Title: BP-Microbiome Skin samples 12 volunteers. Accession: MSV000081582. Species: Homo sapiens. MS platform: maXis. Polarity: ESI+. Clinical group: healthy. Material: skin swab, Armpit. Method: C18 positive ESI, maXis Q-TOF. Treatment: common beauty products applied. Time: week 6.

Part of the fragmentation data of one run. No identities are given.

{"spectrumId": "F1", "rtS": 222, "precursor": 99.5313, "ions": [[88.0242, 53], [97.0317, 100]]}

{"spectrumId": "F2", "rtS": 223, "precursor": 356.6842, "ions": [[86.0066, 72], [97.0708, 68], [104.1052, 70], [116.0178, 75], [139.0732, 90], [161.1325, 83], [179.0948, 73], [184.0712, 100], [185.0764, 69], [248.1244, 69], [259.1665, 68], [278.1096, 77], [331.2152, 74], [356.6858, 70]]}

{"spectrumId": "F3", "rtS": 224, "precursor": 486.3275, "ions": [[103.0761, 17], [117.0565, 10], [129.0948, 13], [133.0873, 10], [147.0995, 10], [148.1039, 10], [173.1176, 9], [217.1417, 10], [262.9758, 9], [270.0993, 11], [306.1940, 10], [371.1138, 12], [469.3033, 20], [486.3266, 100]]}

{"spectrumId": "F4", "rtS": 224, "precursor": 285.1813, "ions": [[97.0630, 21], [107.0531, 22], [124.1242, 22], [130.0505, 52], [133.0861, 23], [141.1674, 20], [175.7954, 21], [207.2003, 23], [225.1121, 19], [239.1391, 20], [248.1276, 21], [267.1085, 21], [269.1755, 22], [285.1840, 100]]}

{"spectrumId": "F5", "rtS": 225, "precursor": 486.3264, "ions": [[97.9936, 9], [103.0698, 10], [125.0939, 12], [147.1018, 21], [159.1160, 11], [177.1660, 11], [191.1205, 9], [221.1421, 10], [429.3275, 10], [452.2464, 10], [469.2991, 10], [470.3223, 10], [483.2482, 10], [486.3281, 100]]}

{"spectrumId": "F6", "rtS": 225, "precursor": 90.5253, "ions": [[79.0182, 37], [86.0564, 5], [88.0257, 100]]}

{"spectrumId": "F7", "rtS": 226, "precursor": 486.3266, "ions": [[103.0761, 18], [129.0512, 11], [129.0907, 14], [147.0988, 11], [173.1173, 14], [179.1134, 11], [205.0826, 12], [217.2426, 13], [255.9731, 13], [344.4078, 13], [428.9776, 11], [469.3043, 13], [483.2133, 11], [486.3283, 100]]}

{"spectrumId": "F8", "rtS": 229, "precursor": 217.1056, "ions": [[111.0448, 31], [133.9727, 22], [151.9812, 26], [153.9752, 41], [158.0271, 30], [163.1280, 27], [173.0807, 8], [173.1016, 34], [176.9729, 31], [183.0981, 22], [194.9678, 25], [199.0947, 15], [200.1057, 42], [217.1067, 100]]}

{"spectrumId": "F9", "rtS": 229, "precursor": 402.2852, "ions": [[85.0268, 18], [123.0744, 19], [145.0511, 21], [175.1476, 22], [180.9324, 17], [183.1021, 18], [197.0998, 20], [197.1528, 21], [208.0711, 21], [351.0690, 18], [380.2412, 24], [385.2035, 18], [400.2702, 100], [402.2863, 63]]}

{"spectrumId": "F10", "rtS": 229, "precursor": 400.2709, "ions": [[103.0718, 12], [107.0469, 14], [123.1141, 12], [127.0738, 12], [163.1482, 11], [252.2623, 16], [269.0255, 12], [289.0690, 12], [303.0818, 19], [315.0506, 14], [323.1788, 15], [341.2094, 16], [357.9782, 12], [400.2693, 100]]}

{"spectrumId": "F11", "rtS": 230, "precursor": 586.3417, "ions": [[133.0849, 63], [155.0687, 45], [173.0772, 51], [181.0848, 35], [184.0690, 34], [217.1064, 39], [243.1334, 36], [247.1359, 36], [251.1238, 41], [306.1592, 40], [384.9927, 38], [527.5239, 31], [569.3087, 46], [586.3391, 100]]}

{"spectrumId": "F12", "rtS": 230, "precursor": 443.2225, "ions": [[95.0814, 34], [97.0630, 37], [104.9674, 34], [109.1197, 41], [167.0979, 31], [201.1644, 30], [203.1230, 31], [242.9320, 35], [265.1801, 41], [266.9622, 32], [271.2079, 37], [426.1905, 29], [427.2417, 45], [443.2214, 100]]}

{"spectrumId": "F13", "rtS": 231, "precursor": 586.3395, "ions": [[151.0342, 26], [168.0365, 25], [173.0800, 42], [187.0608, 23], [207.1058, 27], [224.0877, 21], [253.1059, 23], [258.8657, 22], [268.8102, 21], [339.1414, 21], [566.5300, 23], [569.3210, 35], [583.3456, 21], [586.3387, 100]]}

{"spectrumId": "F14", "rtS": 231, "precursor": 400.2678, "ions": [[107.0468, 18], [133.0998, 13], [153.1302, 13], [197.1472, 13], [232.1391, 12], [239.1636, 18], [288.1538, 12], [298.1703, 17], [311.0445, 20], [316.0074, 14], [348.6855, 13], [357.2865, 14], [367.1036, 15], [400.2687, 100]]}

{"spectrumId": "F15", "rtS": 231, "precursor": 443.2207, "ions": [[97.0669, 46], [130.8754, 58], [133.0860, 53], [137.1318, 50], [147.1024, 46], [161.1283, 53], [193.1180, 55], [219.1747, 54], [266.1800, 46], [313.1164, 46], [313.2079, 46], [323.1609, 45], [329.1165, 100], [443.2145, 58]]}

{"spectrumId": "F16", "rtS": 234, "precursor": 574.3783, "ions": [[85.0654, 32], [103.0730, 37], [147.1018, 65], [148.1291, 36], [173.1277, 28], [176.9069, 25], [209.1336, 30], [299.0912, 31], [375.3962, 26], [380.1640, 30], [389.1583, 25], [405.1942, 26], [437.2102, 27], [574.3796, 100]]}

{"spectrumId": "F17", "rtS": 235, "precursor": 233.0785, "ions": [[81.8889, 43], [98.0625, 50], [149.0183, 60], [155.0749, 52], [170.9793, 39], [175.8746, 49], [187.1321, 31], [191.1234, 42], [192.0231, 45], [210.9630, 16], [215.1295, 41], [217.1067, 78], [233.0810, 100]]}

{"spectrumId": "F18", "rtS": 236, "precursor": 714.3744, "ions": [[104.1073, 41], [140.0620, 23], [161.0553, 26], [184.0742, 100], [219.0778, 23], [248.2467, 27], [253.1916, 24], [303.1616, 25], [594.3104, 23], [675.2548, 22], [691.3264, 23], [711.4419, 26], [712.3558, 28], [714.3792, 77]]}

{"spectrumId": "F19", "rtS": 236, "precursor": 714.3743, "ions": [[104.1090, 26], [182.0895, 28], [184.0740, 100], [240.0963, 31], [245.0312, 28], [335.2469, 24], [389.1700, 37], [417.1331, 33], [459.8326, 25], [587.1693, 24], [597.2361, 26], [694.4031, 25], [697.3795, 28], [714.3650, 62]]}

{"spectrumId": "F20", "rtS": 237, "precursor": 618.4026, "ions": [[129.0941, 27], [209.1307, 22], [233.1278, 21], [304.0656, 23], [325.0830, 26], [337.1021, 24], [351.0804, 19], [414.8181, 19], [433.1834, 20], [487.1323, 19], [575.1888, 24], [576.2668, 23], [615.1389, 22], [618.4091, 100]]}

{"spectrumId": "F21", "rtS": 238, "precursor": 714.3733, "ions": [[80.9489, 11], [104.1073, 41], [176.0908, 9], [184.0730, 61], [233.1186, 11], [235.8673, 9], [326.2631, 10], [337.1896, 9], [339.1343, 9], [518.3190, 9], [611.3629, 14], [624.0749, 10], [694.3535, 9], [714.3802, 100]]}

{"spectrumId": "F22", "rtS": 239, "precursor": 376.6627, "ions": [[104.1067, 88], [149.0618, 100], [202.0364, 82], [212.2000, 82], [222.9637, 66], [240.0960, 70], [247.1108, 80], [253.2039, 70], [317.0967, 70], [319.1531, 80], [326.1659, 73], [331.2150, 77], [337.8357, 73], [353.2071, 92]]}

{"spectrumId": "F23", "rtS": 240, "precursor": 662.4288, "ions": [[103.0798, 47], [147.1049, 41], [159.0106, 40], [193.0793, 53], [233.0759, 48], [325.8321, 51], [347.9990, 40], [374.0720, 49], [513.7938, 59], [571.1857, 40], [605.3807, 53], [628.5169, 49], [659.1926, 44], [662.4326, 100]]}

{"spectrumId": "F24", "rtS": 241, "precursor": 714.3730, "ions": [[104.1036, 10], [184.0731, 37], [195.0594, 9], [267.0890, 13], [301.1469, 9], [317.1323, 9], [322.1433, 8], [336.0917, 10], [353.2760, 15], [440.8335, 8], [515.2957, 9], [598.6162, 9], [624.2139, 13], [714.3707, 100]]}

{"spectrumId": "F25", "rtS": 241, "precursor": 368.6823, "ions": [[86.0988, 37], [91.0544, 48], [97.0630, 37], [100.0409, 38], [110.1042, 48], [117.0715, 41], [162.0237, 40], [184.0735, 100], [229.9968, 39], [240.0961, 41], [281.1712, 42], [316.1843, 46], [361.2239, 41], [368.6830, 66]]}

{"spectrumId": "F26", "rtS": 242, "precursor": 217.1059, "ions": [[97.9877, 14], [151.9764, 20], [153.1328, 14], [173.0756, 4], [183.0995, 18], [199.1369, 11], [201.1025, 15], [217.1061, 100]]}

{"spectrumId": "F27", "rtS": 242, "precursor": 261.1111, "ions": [[135.0010, 47], [143.9993, 47], [147.0568, 31], [155.1071, 58], [177.0523, 51], [179.1455, 53], [191.1866, 52], [199.9680, 51], [202.0536, 100], [226.1573, 54], [239.0563, 47], [242.1768, 70], [245.9251, 31]]}

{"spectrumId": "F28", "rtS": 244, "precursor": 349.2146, "ions": [[101.0556, 30], [109.1032, 40], [116.0160, 34], [125.0340, 32], [133.0999, 36], [135.1212, 32], [161.0578, 31], [162.0222, 100], [171.1145, 34], [189.1279, 30], [259.0323, 32], [315.2203, 30], [332.1826, 49], [346.8250, 31]]}

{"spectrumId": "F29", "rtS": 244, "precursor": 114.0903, "ions": [[97.0631, 26], [114.0907, 100]]}

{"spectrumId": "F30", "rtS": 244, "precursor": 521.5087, "ions": [[87.0478, 24], [89.0612, 36], [102.0662, 24], [111.0432, 25], [122.0665, 25], [133.0866, 44], [155.0997, 28], [188.1008, 37], [221.1304, 29], [258.1021, 25], [324.6746, 28], [498.4916, 30], [507.4922, 45], [519.1946, 100]]}

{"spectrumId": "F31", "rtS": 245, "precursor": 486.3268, "ions": [[103.0747, 30], [105.0796, 15], [133.0793, 12], [147.1012, 46], [147.1219, 12], [167.1052, 14], [228.1497, 18], [239.1823, 12], [289.1133, 11], [291.1787, 13], [301.2023, 15], [461.8426, 11], [484.3066, 13], [486.3276, 100]]}

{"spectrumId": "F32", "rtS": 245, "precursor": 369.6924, "ions": [[104.1057, 77], [119.0827, 18], [121.1043, 15], [133.0968, 17], [147.0809, 16], [162.0204, 17], [173.1272, 18], [184.0736, 100], [197.1340, 59], [213.1635, 42], [253.1953, 52], [271.2039, 20], [281.1743, 16], [369.6932, 19]]}

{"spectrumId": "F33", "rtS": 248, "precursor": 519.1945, "ions": [[89.0660, 7], [142.9420, 9], [144.0755, 10], [164.9203, 7], [177.1104, 6], [248.8013, 7], [257.1097, 9], [271.2047, 6], [466.2465, 7], [475.2070, 8], [498.4828, 8], [500.2187, 6], [516.2709, 7], [519.1942, 100]]}

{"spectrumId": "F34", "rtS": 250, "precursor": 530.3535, "ions": [[103.0753, 29], [104.1077, 18], [147.0423, 19], [147.1015, 17], [195.9628, 31], [199.1256, 19], [213.9735, 18], [328.1690, 19], [391.1606, 18], [443.1441, 38], [443.2284, 17], [466.1520, 36], [527.1981, 22], [530.3535, 100]]}

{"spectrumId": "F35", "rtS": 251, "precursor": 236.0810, "ions": [[80.9490, 15], [100.9858, 14], [111.0458, 15], [112.0485, 15], [112.0927, 14], [117.0394, 16], [140.9999, 13], [155.0673, 22], [186.9962, 13], [199.0948, 12], [203.0184, 12], [207.0146, 18], [217.1168, 13], [236.0811, 100]]}

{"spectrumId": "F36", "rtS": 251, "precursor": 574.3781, "ions": [[102.0653, 21], [103.0747, 29], [134.0903, 18], [146.0990, 23], [166.0840, 21], [177.1181, 32], [191.1257, 18], [199.1369, 18], [221.1368, 29], [357.6741, 18], [455.1930, 26], [456.1868, 19], [523.1096, 18], [574.3781, 100]]}

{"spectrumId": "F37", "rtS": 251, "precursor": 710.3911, "ions": [[167.9929, 6], [178.0782, 6], [204.0990, 6], [218.0991, 5], [233.1322, 7], [233.9785, 5], [234.1374, 15], [278.1890, 100], [279.1934, 19], [280.1925, 12], [285.1151, 5], [327.1508, 6], [358.0614, 6], [394.1861, 5]]}

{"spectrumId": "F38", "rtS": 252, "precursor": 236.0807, "ions": [[83.0840, 11], [113.0629, 10], [135.0449, 9], [145.0987, 9], [153.1033, 10], [154.9388, 14], [155.0761, 14], [156.0741, 10], [163.0296, 13], [185.0170, 9], [192.0891, 11], [193.0770, 16], [214.0900, 12], [236.0802, 100]]}

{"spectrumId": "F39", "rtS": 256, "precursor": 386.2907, "ions": [[97.1011, 8], [107.0840, 7], [121.0627, 7], [133.1060, 7], [147.1147, 14], [167.0410, 7], [171.1094, 7], [246.0467, 7], [249.1882, 7], [250.1107, 8], [269.2051, 7], [364.0368, 7], [369.1904, 8], [386.2889, 100]]}

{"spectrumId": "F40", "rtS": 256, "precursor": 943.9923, "ions": [[267.7133, 21], [285.1285, 21], [342.8825, 23], [354.0441, 21], [354.1414, 22], [373.1964, 21], [449.2124, 25], [487.1983, 25], [537.1928, 28], [577.0881, 23], [862.3224, 28], [871.7522, 22], [909.2944, 23], [943.9879, 100]]}

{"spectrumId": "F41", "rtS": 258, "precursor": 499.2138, "ions": [[99.0413, 12], [113.0332, 12], [135.1142, 9], [142.9377, 13], [146.8254, 11], [151.1125, 12], [163.1178, 10], [173.0872, 11], [191.0710, 9], [211.0611, 13], [330.9115, 9], [415.1503, 10], [447.5158, 9], [499.2113, 100]]}

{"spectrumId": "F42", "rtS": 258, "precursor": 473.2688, "ions": [[93.0705, 24], [98.9859, 22], [107.0860, 22], [164.9241, 31], [166.9150, 30], [245.1400, 23], [257.1926, 22], [259.1985, 22], [294.2122, 23], [332.1493, 27], [383.1852, 27], [456.2435, 33], [471.2502, 29], [473.2667, 100]]}

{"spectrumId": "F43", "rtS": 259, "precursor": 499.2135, "ions": [[103.0758, 26], [142.9363, 24], [155.1416, 21], [173.0755, 24], [173.1591, 19], [188.1585, 21], [243.1056, 18], [258.1530, 29], [313.1657, 18], [359.1452, 19], [415.1513, 27], [443.0274, 24], [454.1761, 18], [499.2138, 100]]}

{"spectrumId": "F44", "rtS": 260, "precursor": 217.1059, "ions": [[127.1119, 61], [143.1108, 33], [169.8037, 37], [175.2055, 16], [183.1397, 27], [183.1586, 28], [188.1285, 35], [201.1494, 19], [215.1498, 17], [217.1060, 100]]}

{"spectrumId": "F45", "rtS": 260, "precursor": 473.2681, "ions": [[95.0834, 30], [116.0157, 24], [162.0244, 40], [164.9218, 38], [179.0430, 36], [179.1413, 28], [199.1480, 36], [259.2031, 31], [278.2191, 31], [295.2285, 23], [433.9573, 22], [470.3051, 22], [471.2407, 29], [473.2650, 100]]}

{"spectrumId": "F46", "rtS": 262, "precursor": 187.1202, "ions": [[82.0148, 42], [93.0743, 43], [116.9533, 27], [127.0715, 24], [142.1279, 41], [143.0989, 26], [146.0580, 53], [163.1135, 69], [163.9618, 36], [169.0955, 46], [181.9472, 35], [187.1223, 100]]}

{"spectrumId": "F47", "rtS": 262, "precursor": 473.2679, "ions": [[93.0743, 16], [95.0892, 18], [135.0887, 17], [162.1393, 16], [164.9200, 16], [174.0234, 18], [179.0483, 34], [277.2174, 14], [295.2272, 33], [309.1822, 17], [438.2204, 16], [456.2521, 15], [471.2177, 15], [473.2690, 100]]}

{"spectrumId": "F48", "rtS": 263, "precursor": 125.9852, "ions": [[84.9596, 100], [107.0633, 53], [108.0446, 34]]}

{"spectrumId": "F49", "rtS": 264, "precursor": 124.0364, "ions": [[91.0259, 32], [105.8777, 45], [124.0389, 100]]}

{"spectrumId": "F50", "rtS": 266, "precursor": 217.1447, "ions": [[97.9917, 31], [107.0819, 8], [125.1007, 38], [139.1131, 31], [153.0885, 40], [158.1553, 40], [160.1157, 31], [177.0894, 33], [189.1122, 85], [193.0519, 34], [199.1301, 35], [217.1477, 100]]}

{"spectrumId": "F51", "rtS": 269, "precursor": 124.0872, "ions": [[84.9590, 41], [124.0861, 100]]}

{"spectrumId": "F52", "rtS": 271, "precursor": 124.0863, "ions": [[123.0414, 34], [123.0590, 28], [123.0943, 31], [124.0391, 70], [124.0862, 100]]}

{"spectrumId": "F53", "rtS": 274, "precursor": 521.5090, "ions": [[97.0631, 85], [223.1510, 91], [231.1410, 100], [243.1182, 88], [250.1736, 91], [319.1429, 87], [359.2133, 96], [362.1883, 87], [443.0571, 99], [473.0123, 85], [486.2684, 99], [492.9543, 93], [519.2283, 84], [519.2938, 96]]}

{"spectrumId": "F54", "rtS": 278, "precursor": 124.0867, "ions": [[89.3609, 32], [110.6285, 31], [124.0881, 100]]}

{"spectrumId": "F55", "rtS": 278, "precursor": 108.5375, "ions": [[97.4454, 11], [97.6221, 19], [98.5105, 100], [98.5277, 26]]}

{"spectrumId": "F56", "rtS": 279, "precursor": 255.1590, "ions": [[82.0239, 32], [135.0796, 37], [137.0995, 30], [167.1387, 37], [175.1479, 40], [183.0566, 28], [195.1338, 83], [196.1439, 40], [213.9533, 32], [226.9533, 28], [236.1913, 35], [239.1494, 100], [243.2485, 28], [255.1556, 83]]}

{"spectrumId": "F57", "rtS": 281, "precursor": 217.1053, "ions": [[126.9686, 23], [131.0007, 18], [138.1302, 20], [181.1225, 24], [192.9747, 20], [197.0079, 19], [200.0356, 20], [217.1048, 100]]}

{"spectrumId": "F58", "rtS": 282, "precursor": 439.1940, "ions": [[140.0657, 30], [153.0984, 26], [180.1073, 28], [229.1025, 24], [231.1954, 29], [301.1920, 24], [316.1457, 24], [325.0186, 23], [379.0989, 26], [403.1801, 24], [420.9624, 26], [421.1786, 24], [437.3183, 22], [439.1970, 100]]}

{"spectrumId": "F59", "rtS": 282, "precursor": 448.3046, "ions": [[105.0327, 89], [127.1142, 100], [145.0987, 89], [149.0208, 74], [173.1488, 75], [199.9681, 89], [205.1226, 75], [227.1364, 92], [227.1809, 82], [240.2319, 85], [242.2387, 75], [366.2818, 86], [373.2694, 85], [431.1917, 72]]}

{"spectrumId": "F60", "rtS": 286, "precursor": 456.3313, "ions": [[99.0807, 26], [107.0840, 14], [121.1021, 14], [145.0508, 23], [202.0988, 14], [239.0808, 13], [240.2287, 26], [253.2221, 14], [254.2111, 15], [373.2693, 14], [381.2358, 16], [437.7298, 15], [453.7274, 14], [456.3362, 100]]}

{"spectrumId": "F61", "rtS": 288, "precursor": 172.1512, "ions": [[86.0232, 11], [114.0898, 23], [115.0947, 13], [119.0891, 12], [128.1057, 19], [128.1247, 11], [142.0688, 13], [142.1229, 11], [142.1517, 14], [143.1203, 11], [151.0172, 11], [155.1061, 12], [170.1563, 11], [172.1524, 100]]}

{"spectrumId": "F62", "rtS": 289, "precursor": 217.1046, "ions": [[133.9683, 24], [134.0074, 22], [135.0426, 20], [169.0355, 31], [170.1175, 28], [194.9847, 19], [201.1139, 18], [217.1040, 100]]}

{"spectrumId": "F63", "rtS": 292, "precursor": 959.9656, "ions": [[131.0668, 33], [217.0526, 37], [251.1306, 31], [255.9417, 35], [331.9507, 44], [337.0150, 37], [343.2952, 40], [366.2717, 40], [383.0924, 34], [753.3572, 39], [803.2515, 33], [841.0445, 32], [955.4533, 31], [959.9650, 100]]}

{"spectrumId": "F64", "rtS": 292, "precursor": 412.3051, "ions": [[91.0546, 17], [99.0816, 17], [101.0956, 17], [111.1142, 16], [122.0996, 18], [132.8319, 17], [139.0476, 19], [145.0988, 16], [194.9865, 17], [234.8887, 17], [259.2502, 17], [268.8108, 17], [410.3246, 21], [412.3021, 100]]}

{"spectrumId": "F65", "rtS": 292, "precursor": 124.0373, "ions": [[82.0275, 51], [83.0570, 18], [111.0387, 100], [124.0356, 100]]}

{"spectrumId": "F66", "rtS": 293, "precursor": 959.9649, "ions": [[144.0782, 23], [168.0368, 21], [225.1512, 17], [265.0855, 18], [365.1189, 17], [404.1109, 18], [415.2924, 19], [483.2971, 17], [613.2034, 20], [614.2031, 19], [699.8623, 19], [779.1304, 17], [902.1340, 18], [959.9617, 100]]}

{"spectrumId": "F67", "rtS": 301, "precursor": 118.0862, "ions": [[79.2871, 11], [118.0852, 100]]}

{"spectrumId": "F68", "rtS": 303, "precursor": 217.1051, "ions": [[125.0317, 29], [130.9801, 29], [132.0767, 32], [140.9998, 37], [154.9907, 33], [155.0155, 28], [167.1411, 20], [182.1458, 45], [210.8792, 36], [215.2461, 21], [217.1030, 100]]}

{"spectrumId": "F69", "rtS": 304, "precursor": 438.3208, "ions": [[111.0784, 9], [121.0649, 10], [145.0992, 9], [164.9306, 9], [173.1854, 9], [190.0503, 10], [215.1878, 10], [245.1588, 8], [295.1472, 11], [333.0158, 13], [357.4409, 10], [397.2466, 9], [403.1959, 9], [438.3203, 100]]}

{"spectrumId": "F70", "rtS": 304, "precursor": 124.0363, "ions": [[83.0569, 51], [124.0401, 100]]}

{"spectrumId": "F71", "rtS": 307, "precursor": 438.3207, "ions": [[95.0815, 29], [99.0802, 16], [144.1011, 15], [151.1101, 17], [163.8880, 16], [173.1357, 16], [179.1415, 26], [180.1499, 15], [181.1251, 16], [237.9265, 15], [277.2196, 22], [316.1773, 16], [351.2927, 14], [438.3208, 100]]}

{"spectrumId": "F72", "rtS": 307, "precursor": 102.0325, "ions": [[79.0164, 100], [97.0287, 87], [100.0290, 100]]}

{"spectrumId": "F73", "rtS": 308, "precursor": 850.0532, "ions": [[236.9616, 46], [241.9633, 29], [453.7655, 31], [475.0506, 36], [498.2024, 28], [505.2465, 28], [618.2005, 28], [675.9841, 46], [697.3657, 28], [732.3081, 29], [787.1456, 30], [808.0007, 100], [808.0524, 50], [808.9958, 77]]}

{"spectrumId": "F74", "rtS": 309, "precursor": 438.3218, "ions": [[109.0658, 15], [125.0961, 13], [133.0998, 12], [151.1100, 13], [179.1431, 18], [185.1305, 13], [187.1156, 13], [239.1483, 13], [241.2032, 12], [248.9706, 15], [316.8173, 12], [328.6876, 12], [391.0425, 14], [438.3224, 100]]}

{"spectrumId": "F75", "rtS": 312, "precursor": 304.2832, "ions": [[90.0519, 100], [107.9642, 77], [120.9556, 70], [133.0679, 56], [171.1302, 77], [173.1462, 84], [215.1412, 84], [231.8730, 53], [240.2689, 58], [252.2436, 75], [269.1431, 75], [277.0799, 64], [287.1697, 72], [288.0023, 78]]}

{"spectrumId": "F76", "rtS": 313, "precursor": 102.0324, "ions": [[79.0172, 71], [79.9007, 24], [88.0234, 100], [88.0633, 6], [92.0168, 19], [97.0258, 36], [99.0215, 39], [100.0349, 56]]}

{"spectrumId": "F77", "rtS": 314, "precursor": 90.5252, "ions": [[79.0164, 18], [88.0204, 100], [90.5222, 36]]}

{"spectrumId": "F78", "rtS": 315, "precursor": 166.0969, "ions": [[77.0148, 49], [84.9590, 41], [93.0762, 40], [103.0557, 29], [107.0469, 22], [107.0613, 32], [108.0653, 22], [120.0815, 43], [124.0845, 54], [125.9847, 47], [143.9968, 43], [150.1001, 37], [151.0294, 41], [166.0977, 100]]}

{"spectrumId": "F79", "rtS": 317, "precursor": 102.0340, "ions": [[79.0164, 100], [86.0325, 59], [97.0298, 92], [100.0310, 68]]}

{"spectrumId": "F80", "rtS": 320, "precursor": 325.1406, "ions": [[98.9840, 40], [121.0014, 55], [137.1296, 42], [141.1108, 47], [142.9382, 100], [145.0438, 39], [149.1324, 37], [154.0912, 50], [175.0793, 36], [277.0897, 48], [304.2909, 43], [306.1733, 39], [309.2314, 73], [325.1438, 56]]}

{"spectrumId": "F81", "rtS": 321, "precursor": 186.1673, "ions": [[100.0767, 9], [114.0909, 20], [115.9686, 7], [116.0029, 8], [128.1064, 20], [140.1137, 8], [140.9975, 12], [142.1204, 9], [156.1387, 24], [167.0691, 12], [168.1385, 9], [170.1545, 23], [184.1678, 10], [186.1671, 100]]}

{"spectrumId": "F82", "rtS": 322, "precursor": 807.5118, "ions": [[161.0880, 4], [197.1668, 4], [249.1495, 4], [262.1255, 4], [268.2613, 8], [288.8326, 5], [290.2458, 12], [335.3057, 13], [336.3068, 4], [349.3207, 4], [393.3102, 100], [394.3142, 26], [409.2697, 5], [498.9969, 5]]}

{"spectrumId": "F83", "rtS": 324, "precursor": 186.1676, "ions": [[100.0747, 10], [101.0795, 9], [114.0870, 10], [126.0719, 7], [128.1048, 19], [140.9982, 9], [142.1227, 10], [156.1535, 9], [157.1388, 7], [163.0442, 9], [181.9419, 10], [182.0760, 10], [182.1587, 9], [186.1668, 100]]}

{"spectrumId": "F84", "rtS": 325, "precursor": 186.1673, "ions": [[101.0755, 12], [104.0713, 16], [114.0945, 13], [122.1039, 17], [128.1058, 29], [142.1217, 20], [154.1208, 11], [163.1129, 12], [163.9390, 16], [168.1372, 15], [177.0233, 19], [182.1512, 15], [184.1717, 15], [186.1679, 100]]}

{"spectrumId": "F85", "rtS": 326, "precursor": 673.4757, "ions": [[115.0756, 30], [159.0810, 27], [175.1331, 29], [268.2675, 59], [269.2703, 27], [294.1339, 29], [379.2576, 27], [393.3102, 100], [394.3203, 50], [395.3155, 43], [413.2245, 32], [470.2666, 30], [490.9393, 30], [671.4119, 34]]}

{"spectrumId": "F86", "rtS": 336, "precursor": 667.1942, "ions": [[177.1134, 20], [283.1853, 30], [337.1062, 46], [338.1162, 23], [353.0782, 100], [354.0805, 39], [355.0898, 32], [355.1470, 57], [356.1534, 24], [369.1793, 20], [373.2177, 24], [538.8901, 22], [612.4211, 21], [646.5471, 20]]}

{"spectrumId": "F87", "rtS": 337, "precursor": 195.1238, "ions": [[94.1014, 9], [95.0467, 69], [134.0144, 34], [135.0404, 100], [136.9273, 77], [173.1306, 61], [191.1427, 51]]}

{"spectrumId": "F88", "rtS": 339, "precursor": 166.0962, "ions": [[82.0256, 26], [84.9554, 36], [96.0805, 44], [107.0531, 18], [124.0862, 100], [125.0873, 32], [141.0022, 20], [150.0709, 31], [151.0107, 22], [166.0988, 81]]}

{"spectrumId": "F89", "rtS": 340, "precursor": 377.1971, "ions": [[93.0763, 20], [106.0763, 19], [133.0954, 21], [205.0002, 15], [273.1200, 15], [277.1758, 15], [290.9922, 17], [293.2924, 18], [295.8171, 10], [297.2413, 100], [298.2397, 39], [300.3267, 10], [321.1810, 13], [355.1334, 10]]}

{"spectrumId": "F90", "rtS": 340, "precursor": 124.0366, "ions": [[97.0337, 9], [100.0350, 43], [107.0552, 49], [124.0391, 100]]}

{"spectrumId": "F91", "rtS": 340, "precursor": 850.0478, "ions": [[133.0885, 43], [233.1521, 39], [236.9648, 55], [324.2198, 43], [349.9825, 38], [399.1763, 47], [410.2759, 37], [471.9536, 66], [494.2173, 60], [517.2397, 42], [567.1979, 42], [675.9833, 53], [718.9536, 39], [808.0016, 100]]}
